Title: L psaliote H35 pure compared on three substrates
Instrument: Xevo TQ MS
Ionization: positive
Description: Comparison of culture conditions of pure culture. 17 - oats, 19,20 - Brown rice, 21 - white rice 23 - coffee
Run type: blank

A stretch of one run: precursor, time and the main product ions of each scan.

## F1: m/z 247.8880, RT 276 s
188.9077 100% / 206.9151 65% / 189.9102 29%
166.9765 24% / 144.9166 22% / 164.8985 22%
207.0379 22% / 161.0370 20% / 209.0219 17%
161.0749 16% / 81.0736 14% / 209.0689 12%
115.9571 12% / 205.9204 12% / 106.9833 12%
206.0334 12% / 200.9040 11% / 210.9405 11%
207.0719 11% / 93.0694 11% / 145.9143 10%
229.9901 10%

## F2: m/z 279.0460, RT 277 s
201.0460 100% / 241.8798 13% / 213.8889 12%
195.9109 9% / 202.0458 8% / 160.9107 6%
201.1411 6% / 172.8632 5% / 196.9529 5%
171.0397 5% / 237.0567 5% / 240.1183 5%

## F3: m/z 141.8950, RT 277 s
102.0139 100% / 103.9581 15% / 60.9884 10%
103.9507 10% / 120.0254 7%

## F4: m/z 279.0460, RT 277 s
201.0454 100% / 202.0522 14% / 241.8837 14%
223.8654 9% / 239.9134 8% / 194.0270 8%
113.9579 7% / 195.9276 5% / 193.9318 5%

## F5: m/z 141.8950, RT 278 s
102.0148 100% / 103.9558 34% / 60.9874 15%
102.0790 7% / 120.0226 6% / 82.9497 3%
103.0113 3%

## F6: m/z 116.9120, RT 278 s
116.0124 100%

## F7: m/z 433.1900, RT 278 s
155.0698 100% / 393.2910 80% / 393.3098 74%
394.2952 72% / 280.2919 59% / 389.1785 51%
396.2686 50% / 311.1613 50% / 284.9337 29%
350.8286 28% / 389.1899 28% / 261.1354 26%
173.0795 23% / 292.8994 22% / 311.1430 21%
254.0619 19% / 391.2427 19% / 353.2210 17%
355.2356 15% / 260.8824 15% / 233.0398 15%
374.9786 15%

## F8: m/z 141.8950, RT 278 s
102.0138 100% / 103.9560 47% / 60.9873 18%
120.0272 9% / 103.0187 6% / 128.0658 6%
121.9613 5%

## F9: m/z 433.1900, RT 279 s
393.2962 100% / 396.2745 69% / 155.0726 59%
351.2222 51% / 394.3113 38% / 273.0804 33%
374.9191 25% / 355.2357 25% / 418.0613 23%
317.8015 20% / 242.8541 19% / 230.9001 19%
311.1684 18% / 335.2271 18% / 89.0647 17%
252.1520 17% / 311.7874 17% / 264.8368 17%
168.0342 16% / 332.8487 16% / 347.3483 16%
316.6721 15%

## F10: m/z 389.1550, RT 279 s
155.0765 100% / 155.0680 83% / 173.0767 76%
217.1039 71% / 111.0466 56% / 357.6950 44%
312.9573 30% / 294.8844 27% / 307.8224 23%
176.9595 20% / 101.0409 19% / 211.9069 19%
278.8448 19% / 137.0154 18% / 135.9809 16%
276.8797 16% / 345.1624 16% / 351.9413 15%
350.8832 15% / 240.8368 15% / 331.0975 15%
261.1313 14%

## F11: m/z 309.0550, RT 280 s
185.1119 100% / 193.0486 77% / 186.1163 71%
98.0990 64% / 265.0722 55% / 223.8727 55%
226.8538 31% / 271.1134 31% / 290.9975 29%
241.8833 28% / 84.0119 27% / 227.8886 26%
229.0173 26% / 239.8898 25% / 184.8886 24%
194.0533 24% / 266.0817 23% / 156.8905 21%
169.9576 21% / 280.8751 20% / 105.0463 19%
229.8569 18%

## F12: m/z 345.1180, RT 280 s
172.8614 100% / 173.0789 75% / 155.0703 62%
217.1057 51% / 241.0634 35% / 217.8587 32%
219.8655 24% / 258.9571 23% / 262.8631 22%
330.8609 21% / 239.8722 21% / 174.8799 19%
334.1907 19% / 305.1071 19% / 262.8496 18%
264.9725 18% / 156.0881 16% / 222.9664 16%
248.8877 16% / 265.8597 15% / 266.8984 15%
217.8754 15%

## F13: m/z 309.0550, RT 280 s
265.0693 100% / 185.1121 92% / 193.0517 87%
186.1179 65% / 149.0225 55% / 241.8834 49%
223.8774 33% / 104.0402 28% / 225.8834 26%
219.0794 24% / 248.9618 23% / 186.1033 23%
184.8856 23% / 98.0957 20% / 269.0992 19%
137.9693 18% / 271.1159 17% / 171.0853 16%
227.0389 16% / 267.0714 16% / 153.1357 15%
219.2155 15%

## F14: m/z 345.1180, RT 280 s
172.8620 100% / 217.8613 59% / 219.8555 45%
289.9228 45% / 203.8685 42% / 286.9457 41%
128.8759 33% / 101.0627 30% / 262.8603 29%
155.0721 29% / 174.8881 27% / 111.0472 26%
215.9408 25% / 173.0825 23% / 173.8695 23%
190.8692 20% / 304.9615 20% / 172.9597 18%
303.0240 18% / 191.9521 18% / 239.0842 17%
185.1052 17%

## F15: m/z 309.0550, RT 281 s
193.0531 100% / 265.0727 82% / 185.1139 49%
149.0237 48% / 186.1203 31% / 98.0982 31%
271.1127 26% / 141.8893 24% / 273.0697 16%
269.0486 16% / 194.9689 14% / 216.8962 13%
194.0608 13% / 250.9844 12% / 109.0282 12%
231.9100 12% / 229.8663 11% / 179.8900 10%
223.8754 9% / 151.0348 9% / 156.8903 9%
270.2755 9%

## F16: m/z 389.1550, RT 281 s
155.0716 100% / 264.9370 33% / 149.0236 27%
276.8760 22% / 306.8424 22% / 351.2105 19%
350.8850 19% / 267.8549 19% / 307.0300 19%
124.9691 18% / 351.8754 17% / 365.0022 17%
261.9260 15% / 276.0856 15% / 289.2606 15%
304.9788 15% / 303.9401 15% / 313.9812 15%
346.1556 15% / 349.1534 15% / 303.1302 14%
309.8354 14%

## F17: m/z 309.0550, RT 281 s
265.0725 100% / 193.0522 93% / 149.0235 62%
223.8797 21% / 98.0955 17% / 185.1142 16%
142.0663 14% / 186.1201 9% / 173.8713 9%
270.1312 9% / 266.0715 8% / 229.8675 7%
229.8307 6% / 233.8910 6% / 150.0254 6%
265.0273 6% / 251.0907 5% / 194.0528 5%
227.9267 5% / 270.0904 5% / 246.9908 4%
250.8928 4%

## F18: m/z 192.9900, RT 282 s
149.0243 100% / 113.9649 27% / 121.0290 16%
150.0262 14% / 139.0407 3%

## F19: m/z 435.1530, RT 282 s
249.0465 100% / 396.2659 79% / 355.2413 53%
390.1139 33% / 393.2947 30% / 251.0469 26%
353.2281 23% / 166.9707 19% / 394.3078 17%
391.1316 16% / 247.0280 15% / 334.8327 15%
396.1716 14% / 356.2474 13% / 393.1125 13%
194.9947 13% / 272.0577 13% / 252.0480 12%
202.8362 11% / 247.0505 11% / 183.0688 10%
331.1289 10%

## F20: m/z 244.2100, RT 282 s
188.9052 100% / 174.9321 82% / 206.9092 60%
144.9202 52% / 133.9344 44% / 163.9971 31%
144.9100 31% / 158.9510 25% / 206.0123 24%
62.0624 24% / 161.0934 22% / 202.1088 22%
167.0838 20% / 177.9996 20% / 187.9048 19%
130.9145 18% / 202.9656 18% / 143.9140 17%
175.0140 17% / 205.9422 17% / 162.0727 16%
133.9228 15%

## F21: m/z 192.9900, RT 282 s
149.0240 100% / 121.0310 15% / 113.9641 13%
150.0271 9% / 72.9365 4%

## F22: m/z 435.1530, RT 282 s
396.2735 100% / 355.2449 57% / 397.2643 57%
394.2903 47% / 393.2976 38% / 353.2318 37%
432.7177 33% / 334.8312 29% / 249.0468 29%
299.9908 25% / 322.1162 25% / 267.0602 23%
250.0567 23% / 329.9643 21% / 391.1114 21%
336.7905 19% / 315.9179 18% / 307.1955 18%
390.1203 18% / 356.2413 18% / 248.0352 18%
367.9761 17%

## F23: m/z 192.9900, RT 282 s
149.0240 100% / 113.9643 20% / 121.0291 11%
150.0298 5% / 139.0408 5% / 96.9578 4%
72.9387 4%

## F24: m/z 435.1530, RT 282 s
396.2665 100% / 393.3000 88% / 355.2389 75%
276.9528 44% / 350.9120 39% / 353.2304 32%
249.0492 31% / 397.2837 31% / 394.3059 27%
371.1494 21% / 195.0330 19% / 268.8411 17%
257.0686 16% / 359.0222 15% / 309.1121 15%
355.1521 15% / 373.2553 15% / 217.1556 14%
335.2126 14% / 198.9432 14% / 221.8858 14%
285.9033 14%

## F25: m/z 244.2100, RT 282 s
188.9038 100% / 144.9051 33% / 164.9023 27%
206.9106 26% / 161.9189 20% / 181.9728 18%
207.0392 16% / 173.0949 16% / 158.9213 14%
165.9928 11% / 158.9795 11% / 143.0272 11%
71.0865 11% / 226.2528 10% / 152.8579 9%
209.0319 9% / 162.0149 8% / 175.0295 8%
187.0564 8% / 155.0731 8% / 164.9537 8%
206.0614 7%

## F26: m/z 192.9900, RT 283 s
149.0240 100% / 113.9646 42% / 121.0296 20%
72.9360 19% / 150.0247 7% / 65.0383 4%
135.0502 4% / 151.0227 3% / 139.1164 3%
111.9665 3%

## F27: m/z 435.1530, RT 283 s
393.2981 100% / 396.2697 85% / 396.1757 55%
397.2692 46% / 290.1090 44% / 373.2519 43%
355.2355 35% / 282.8600 28% / 392.1281 26%
279.8452 24% / 390.1086 24% / 70.0626 23%
334.8605 22% / 394.2988 21% / 355.2502 21%
305.8339 20% / 351.0178 20% / 265.0663 18%
181.9955 18% / 231.0721 18% / 251.0508 18%
237.9642 17%

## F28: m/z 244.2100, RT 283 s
188.9092 100% / 204.9256 40% / 160.9169 34%
206.9184 22% / 179.9723 17% / 205.9213 14%
168.0206 12% / 205.9999 11% / 71.0878 8%
170.1069 8% / 211.0631 8% / 164.9020 8%
184.0583 8% / 156.0171 8% / 180.8729 8%
199.0488 8% / 132.0600 7% / 144.0311 7%
202.0316 7% / 225.0128 7% / 100.9572 6%
176.9531 6%

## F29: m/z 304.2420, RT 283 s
223.8651 100% / 180.9898 31% / 122.0790 23%
123.0902 19% / 261.0286 15% / 81.0360 15%
129.8792 14% / 204.9221 14% / 204.9501 13%
160.9054 12% / 184.8806 12% / 224.8844 12%
181.0490 12% / 225.0696 10% / 208.9782 10%
182.8424 10% / 172.8478 10% / 145.8827 9%
151.9218 9% / 172.8626 9% / 93.0714 9%
173.8723 9%

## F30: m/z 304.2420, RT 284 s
223.8651 100% / 122.0768 29% / 105.0153 22%
184.8862 15% / 224.2349 13% / 206.9210 13%
182.8361 13% / 224.8778 12% / 217.8634 11%
225.0616 11% / 247.9556 11% / 182.8465 10%
220.9784 10% / 71.0864 9% / 88.0784 9%
180.9116 9% / 220.9646 8% / 122.0861 8%
256.2552 8% / 262.2593 8% / 86.0566 7%
285.2600 7%

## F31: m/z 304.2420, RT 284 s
223.8655 100% / 122.0824 83% / 177.9715 37%
184.8827 34% / 182.8357 32% / 201.9564 27%
217.8602 27% / 88.0736 26% / 247.9566 21%
217.9772 21% / 224.8848 20% / 220.8690 20%
144.8676 20% / 188.9106 20% / 180.9956 19%
244.7865 19% / 158.0155 16% / 265.0973 16%
257.2639 16% / 161.9257 16% / 248.9583 16%
56.0450 16%

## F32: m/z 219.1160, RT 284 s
96.9622 100% / 137.9883 34% / 95.9740 17%
203.1444 13% / 139.9639 13% / 97.9664 11%
163.0397 10% / 128.9478 8% / 203.1353 8%
93.9158 7% / 100.9632 6% / 90.0986 6%
75.9380 6% / 67.9435 6% / 211.1720 5%
178.0100 5% / 114.9699 5% / 189.1668 5%
135.1712 5%

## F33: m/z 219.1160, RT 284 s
96.9619 100% / 137.9874 91% / 203.1453 21%
95.9747 20% / 97.9688 18% / 181.0021 13%
128.9496 12% / 181.0485 9% / 141.1456 8%
91.0557 8% / 137.9262 8% / 139.9624 8%
110.0703 5% / 131.0053 5% / 140.9593 5%
139.9207 4% / 143.9709 4% / 131.0318 4%
138.9857 4% / 133.1007 4% / 141.9598 4%
122.9720 4%

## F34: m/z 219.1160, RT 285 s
96.9623 100% / 95.9738 32% / 137.9883 17%
139.9714 10% / 203.1429 10% / 139.9579 9%
178.0102 8% / 207.1341 7% / 133.1005 6%
179.9880 6% / 135.9883 6% / 178.9641 6%
160.0012 6% / 204.1467 6% / 114.9756 5%
111.9713 5% / 181.0476 5% / 120.9893 5%
135.9267 4% / 139.9249 4% / 180.0038 4%
178.9877 4%

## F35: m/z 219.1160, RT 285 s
96.9612 100% / 137.9867 60% / 95.9727 20%
139.9606 17% / 128.9536 11% / 138.9688 10%
203.1190 8% / 163.0418 8% / 203.1396 8%
95.0599 7% / 141.0121 7% / 181.0949 7%
136.9266 6% / 175.0465 6% / 99.9343 5%
129.9489 5% / 163.0742 5% / 97.9705 5%
150.9653 5% / 180.9868 5% / 70.9533 5%
138.9829 5%

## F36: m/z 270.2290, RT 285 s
88.0765 100% / 190.9463 97% / 225.8607 58%
172.9337 54% / 75.0027 47% / 87.0324 46%
266.8832 45% / 180.9444 42% / 204.9266 42%
216.9266 42% / 225.8744 36% / 203.7973 33%
211.0528 33% / 186.9265 33% / 169.0490 32%
184.8578 32% / 177.0846 31% / 160.9097 30%
147.9750 30% / 188.9108 26% / 163.0654 25%

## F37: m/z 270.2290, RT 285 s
232.9122 100% / 229.0709 87% / 190.9399 85%
88.0779 68% / 253.0735 59% / 184.9449 51%
211.0485 50% / 188.9117 37% / 105.9381 35%
115.9743 35% / 159.0243 32% / 166.9616 32%
143.0297 31% / 137.9646 29% / 200.1037 28%
190.9535 28% / 255.1752 26% / 210.0763 25%
141.9742 24% / 229.0317 24% / 196.1254 24%
93.9754 22%

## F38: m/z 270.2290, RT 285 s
225.8642 100% / 190.9477 64% / 229.1571 64%
232.9157 63% / 229.0686 49% / 187.9661 44%
172.8624 42% / 172.9350 41% / 128.9421 27%
184.8658 19% / 195.9699 19% / 230.0664 19%
266.8934 19% / 195.8874 18% / 230.1372 17%
197.1019 17% / 137.9725 16% / 256.1018 16%
156.0287 15% / 187.9993 15% / 229.9241 15%
131.9411 13%

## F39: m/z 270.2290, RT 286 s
228.2252 100% / 189.0782 69% / 190.9459 69%
172.9374 66% / 225.8674 55% / 256.1755 55%
183.0618 51% / 88.0764 47% / 191.0781 47%
173.9173 46% / 252.1730 46% / 205.0335 43%
173.0322 40% / 96.9383 37% / 102.0941 36%
172.8633 36% / 194.9701 36% / 210.9802 36%
213.9463 36% / 170.8640 34% / 266.8938 34%
201.9798 33%

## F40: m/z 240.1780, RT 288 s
197.9275 100% / 180.9778 62% / 96.0842 61%
213.9070 55% / 199.0165 47% / 107.8999 45%
201.0236 37% / 83.9578 37% / 159.0244 37%
230.2347 36% / 134.8917 35% / 215.9332 35%
90.0053 35% / 81.0707 35% / 97.9448 32%
188.8536 30% / 124.9289 28%

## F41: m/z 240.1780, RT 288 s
240.1786 100% / 197.9326 90% / 199.0198 77%
135.0308 76% / 138.9685 71% / 221.0672 71%
160.9064 65% / 84.0388 59% / 183.9323 59%
178.0174 49% / 200.2068 44% / 201.0349 41%
198.9846 41% / 100.9368 39% / 197.9235 38%
198.1039 34% / 160.9939 32% / 139.9626 31%
130.1625 30% / 60.9889 28% / 181.0473 28%
207.0239 27%

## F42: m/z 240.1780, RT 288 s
197.9277 100% / 199.0204 47% / 226.0829 38%
183.1745 35% / 189.9673 30% / 199.1148 28%
178.0714 26% / 201.0578 26% / 115.0334 20%
199.9845 20% / 207.1828 20% / 183.9395 20%
138.9807 20% / 199.0549 19% / 176.9143 16%
183.1840 15% / 161.9742 15% / 200.2038 15%
184.1808 14% / 201.9607 14% / 113.9606 13%
71.0892 13%

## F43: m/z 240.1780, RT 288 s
235.1454 100% / 199.0235 75% / 199.0112 56%
200.2017 47% / 201.0378 47% / 184.0202 35%
197.9287 35% / 141.9688 32% / 199.9165 32%
183.9306 31% / 81.0659 30% / 196.0611 28%
78.9497 26% / 160.9100 26% / 115.9830 25%
113.9655 23% / 140.9509 23% / 131.0226 23%
156.0284 22% / 164.9092 21% / 225.1015 20%
85.0958 19%

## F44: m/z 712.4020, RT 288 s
217.1079 100% / 173.0794 79% / 155.0732 67%
695.3456 67% / 609.9901 66% / 554.5231 64%
140.9851 60% / 433.2106 53% / 264.2766 51%
462.7961 49% / 614.8689 47% / 455.9311 45%
289.1252 44% / 576.4569 44% / 532.6617 40%
683.8367 39% / 343.9430 37% / 509.4788 34%
172.1407 33% / 467.9607 33% / 285.2123 33%
466.7232 32%

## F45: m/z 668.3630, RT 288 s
155.0664 100% / 217.1069 99% / 155.0752 56%
520.8870 52% / 341.2875 44% / 444.5400 41%
289.1273 33% / 461.1977 31% / 417.9254 30%
589.1401 30% / 283.2644 25% / 311.2938 25%
541.5196 25% / 536.3812 24% / 490.3501 24%
456.3727 23% / 551.8264 23% / 156.0729 22%
389.1865 21% / 428.0589 20% / 534.0084 19%
500.8296 18%

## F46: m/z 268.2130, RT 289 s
86.0655 100% / 229.0619 60% / 143.0264 55%
211.0531 48% / 243.1817 42% / 97.1051 36%
100.0749 35% / 88.0729 34% / 86.0564 32%
231.8619 32% / 96.0847 32% / 247.9197 32%
100.0824 29% / 160.9133 29% / 159.0202 27%
211.0720 27% / 135.0394 25% / 227.0625 25%
226.2570 24% / 228.2276 23% / 230.8590 23%
231.8768 22%

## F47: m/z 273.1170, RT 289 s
233.9887 100% / 149.9224 65% / 137.9659 60%
188.9139 56% / 194.9549 55% / 183.8764 35%
193.0035 35% / 188.9012 31% / 191.9423 28%
234.9060 28% / 232.1023 26% / 225.8707 24%
193.9371 24% / 123.1166 23% / 146.0282 23%
105.0351 22% / 193.9668 20% / 175.9230 20%
254.1321 18% / 172.8646 17% / 234.9192 17%
190.9391 15%

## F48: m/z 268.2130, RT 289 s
100.0782 100% / 226.9033 44% / 185.1394 37%
86.0629 32% / 268.2111 30% / 184.8637 24%
146.9888 23% / 227.0553 21% / 193.1396 19%
213.0430 19% / 227.0200 19% / 141.8784 18%
215.1827 18% / 200.9118 18% / 187.0202 17%
212.0663 17% / 211.0530 17% / 229.0620 15%
185.0327 14% / 139.9898 13% / 163.1130 13%
146.9205 12%

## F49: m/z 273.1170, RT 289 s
188.9067 100% / 190.9399 100% / 234.9184 89%
191.0050 71% / 266.8849 60% / 194.9494 59%
193.9365 47% / 97.9695 47% / 214.9908 46%
225.8684 46% / 144.9163 45% / 233.9955 44%
193.9108 42% / 232.0800 41% / 191.9156 41%
149.9693 39% / 193.9261 39% / 172.8590 36%
243.8887 35% / 189.0482 34% / 234.9845 32%
235.1338 32%

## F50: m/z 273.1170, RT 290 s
188.9105 100% / 234.9125 51% / 233.0403 48%
206.9192 44% / 190.9474 41% / 193.9045 38%
172.8649 36% / 190.0111 36% / 152.8999 35%
225.8655 34% / 190.9910 31% / 234.0095 30%
172.9382 28% / 234.9275 27% / 186.9707 25%
196.0285 25% / 150.9564 24% / 213.8777 23%
245.8795 21% / 233.9188 21% / 192.9814 20%
228.9179 20%

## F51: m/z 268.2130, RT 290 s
250.1805 100% / 143.0244 95% / 113.0223 76%
227.0473 72% / 160.9150 70% / 226.2514 62%
100.0695 62% / 86.0622 58% / 187.0185 54%
168.0697 52% / 226.0654 52% / 230.0757 52%
161.0360 49% / 124.9560 48% / 200.9297 47%
184.8637 45% / 227.0817 44% / 189.0498 40%
100.0786 37% / 148.0931 35% / 171.8564 34%
213.0667 34%

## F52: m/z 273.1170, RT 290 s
234.9123 100% / 188.9090 86% / 225.8670 70%
194.9541 58% / 174.9468 49% / 137.9633 48%
252.9533 44% / 193.9308 43% / 233.9966 42%
190.0058 41% / 148.9553 35% / 190.9416 30%
96.9234 30% / 96.9359 28% / 188.8945 28%
149.9794 28% / 202.8698 26% / 233.0795 25%
183.8725 25% / 187.9690 24% / 235.0509 24%
226.8586 23%

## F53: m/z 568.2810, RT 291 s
289.1300 100% / 245.1010 36% / 155.0712 35%
208.7560 18% / 421.9007 10% / 111.0451 9%
228.1082 8% / 487.1265 7% / 505.2231 6%
156.0743 6% / 210.0413 6% / 529.0822 6%
428.1881 6% / 73.0271 6% / 468.0288 5%
463.8341 5% / 438.1659 5% / 404.7387 5%
396.2869 5% / 420.2732 5% / 406.7071 5%
437.0055 5%

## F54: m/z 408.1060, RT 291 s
368.2415 100% / 327.2093 85% / 328.2193 40%
369.2427 25% / 283.8468 15% / 325.1960 15%
81.0692 15% / 370.2243 13% / 370.0952 12%
393.2301 10% / 185.0452 10% / 275.1463 10%
279.1877 8% / 386.2423 8% / 266.0237 8%
285.0114 8% / 312.9161 7% / 326.2059 7%
363.9857 7% / 274.8638 7% / 258.8450 6%
331.1331 6%

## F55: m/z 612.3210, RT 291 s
289.1282 100% / 155.0717 62% / 111.0459 37%
356.0742 20% / 505.1932 20% / 73.0272 19%
217.1133 13% / 290.1271 12% / 505.2637 12%
480.8360 11% / 355.0624 11% / 290.1513 10%
147.0704 9% / 418.1370 9% / 486.0438 9%
610.2681 9% / 454.9249 8% / 466.9120 8%
239.0959 8% / 415.7976 8% / 399.9612 7%
467.4198 7%

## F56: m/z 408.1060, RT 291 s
368.2351 100% / 327.2037 79% / 369.2357 22%
328.2182 18% / 160.0076 15% / 325.0943 15%
281.2006 14% / 173.0770 14% / 368.2727 12%
386.2799 11% / 280.8907 11% / 264.8736 10%
313.8736 9% / 295.1486 9% / 365.8838 9%
141.9685 8% / 127.9730 8% / 239.2371 8%
299.2706 8% / 320.8879 7% / 297.1650 7%
271.1502 7%

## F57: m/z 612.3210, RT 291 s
289.1303 100% / 155.0736 55% / 111.0480 38%
357.0617 26% / 290.1317 25% / 245.1021 23%
73.0286 21% / 394.0100 19% / 435.9298 17%
355.0623 17% / 156.0767 17% / 217.1111 16%
469.4280 15% / 366.4218 14% / 502.9521 13%
574.4083 13% / 550.0547 13% / 394.0851 13%
99.0460 12% / 214.1613 12% / 560.3412 12%
322.2543 11%

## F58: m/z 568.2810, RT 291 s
155.0704 100% / 245.1020 94% / 289.1290 86%
415.7209 35% / 217.1086 31% / 377.3223 29%
289.1091 21% / 530.1254 17% / 352.0331 16%
551.0826 13% / 248.0187 13% / 155.1035 12%
530.2122 11% / 290.1271 10% / 464.1513 10%
468.7327 10% / 472.1302 10% / 531.1434 10%
236.1638 9% / 463.9334 9% / 216.1328 8%
156.0623 8%

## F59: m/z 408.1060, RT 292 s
368.2357 100% / 327.2108 87% / 369.2382 27%
345.2232 25% / 326.1937 18% / 325.1771 16%
273.8604 14% / 325.1976 13% / 239.2288 11%
173.0789 10% / 350.8752 10% / 310.8700 9%
391.2562 9% / 281.2007 8% / 322.0530 8%
324.8753 7% / 121.1018 7% / 348.1531 7%
362.2125 7% / 386.2442 7% / 325.2136 7%
321.0593 7%

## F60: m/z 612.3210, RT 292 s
289.1260 100% / 73.0290 79% / 155.0756 43%
173.0809 32% / 500.0325 31% / 505.8622 30%
478.8948 29% / 155.0661 28% / 455.9086 27%
570.2224 26% / 217.1095 24% / 433.8546 22%
408.2581 22% / 281.0551 22% / 443.2950 21%
456.4748 21% / 171.1410 21% / 356.0703 21%
438.9330 19% / 357.0697 17% / 421.9402 17%
551.1493 17%

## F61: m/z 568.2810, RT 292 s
289.1327 100% / 245.1012 25% / 445.0515 23%
483.8555 19% / 560.7843 19% / 155.0719 18%
289.1161 15% / 389.1831 14% / 393.2117 14%
174.0878 12% / 448.4714 12% / 217.1123 11%
99.0468 11% / 265.0743 10% / 337.8964 9%
353.0386 8% / 482.9923 8% / 441.8624 8%
290.1329 7% / 450.8683 7% / 466.9331 7%
397.2390 6%

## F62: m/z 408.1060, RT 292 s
368.2367 100% / 327.2084 71% / 328.2043 17%
345.2324 15% / 281.1984 14% / 369.2448 12%
295.8634 9% / 345.2114 9% / 244.7969 9%
241.1022 9% / 161.1328 8% / 369.4315 8%
326.8529 7% / 325.2045 7% / 370.2258 7%
368.2768 6% / 390.2293 6% / 109.9823 6%
250.8607 6% / 149.0257 6% / 304.9316 6%
320.8908 5%

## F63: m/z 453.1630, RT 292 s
155.0714 100% / 420.2333 32% / 173.0822 30%
219.2024 30% / 217.1055 29% / 394.8516 26%
261.1252 25% / 261.1406 24% / 368.9283 20%
288.8619 18% / 242.2085 18% / 332.3238 17%
446.9007 17% / 396.1749 16% / 101.0607 15%
432.0647 15% / 391.1461 15% / 280.9173 15%
127.0725 14% / 73.9407 14% / 178.1253 13%
110.9910 13%
